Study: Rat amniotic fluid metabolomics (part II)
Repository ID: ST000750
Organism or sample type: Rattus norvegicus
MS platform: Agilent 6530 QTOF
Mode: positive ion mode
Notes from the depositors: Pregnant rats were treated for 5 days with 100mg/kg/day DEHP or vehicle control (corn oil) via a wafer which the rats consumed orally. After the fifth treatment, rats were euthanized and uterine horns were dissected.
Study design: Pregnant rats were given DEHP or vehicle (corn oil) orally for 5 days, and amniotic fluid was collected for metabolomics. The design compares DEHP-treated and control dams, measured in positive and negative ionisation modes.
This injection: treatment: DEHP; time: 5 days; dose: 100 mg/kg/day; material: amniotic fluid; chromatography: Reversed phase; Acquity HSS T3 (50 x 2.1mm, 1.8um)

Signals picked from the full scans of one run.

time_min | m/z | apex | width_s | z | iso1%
1.30 | 171.061 | 5.9e3 | 4 | - | -
1.30 | 208.151 | 3.5e3 | 10 | 1 | 21
1.30 | 375.114 | 2.0e3 | 11 | 1 | 30
1.30 | 338.054 | 2.0e3 | 4 | - | -
1.31 | 157.999 | 2.3e3 | 5 | - | -
1.31 | 233.106 | 2.1e3 | 4 | - | -
1.31 | 223.083 | 1.9e3 | 7 | - | -
1.32 | 264.094 | 9.1e3 | 5 | 1 | 13
1.32 | 242.113 | 7.7e3 | 6 | - | -
1.33 | 267.057 | 6.7e3 | 7 | - | -
1.33 | 113.034 | 5.8e3 | 5 | - | -
1.33 | 483.219 | 2.4e3 | 2 | - | -
1.33 | 162.529 | 2.2e3 | 3 | - | -
1.34 | 213.123 | 4.2e3 | 11 | - | -
1.34 | 221.090 | 3.6e3 | 11 | - | -
1.34 | 245.081 | 2.4e3 | 7 | - | -
1.34 | 280.084 | 2.2e3 | 9 | - | -
1.35 | 206.102 | 4.2e3 | 4 | - | -
1.35 | 247.052 | 4.0e3 | 6 | - | -
1.35 | 269.090 | 3.2e3 | 4 | - | -
1.35 | 184.028 | 2.8e3 | 7 | - | -
1.35 | 262.034 | 2.2e3 | 4 | - | -
1.36 | 267.143 | 2.4e3 | 5 | - | -
1.36 | 124.029 | 2.3e3 | 5 | - | -
1.38 | 69.070 | 1.1e4 | 11 | - | -
1.38 | 122.030 | 1.9e3 | 4 | - | -
1.39 | 241.154 | 6.1e3 | 18 | - | -
1.39 | 175.019 | 2.2e3 | 3 | - | -
1.39 | 122.026 | 1.9e3 | 4 | - | -
1.40 | 215.020 | 1.9e3 | 10 | - | -
1.43 | 305.100 | 2.7e3 | 3 | 1 | 31
1.43 | 274.095 | 2.7e3 | 11 | - | -
1.44 | 203.052 | 5.4e3 | 16 | - | -
1.44 | 186.111 | 5.3e3 | 16 | - | -
1.44 | 281.080 | 2.3e3 | 4 | - | -
1.45 | 476.202 | 2.3e3 | 12 | - | -
1.45 | 176.117 | 2.1e3 | 21 | - | -
1.45 | 135.109 | 2.0e3 | 6 | - | -
1.46 | 476.197 | 2.2e3 | 4 | - | -
1.46 | 549.340 | 2.0e3 | 7 | - | -
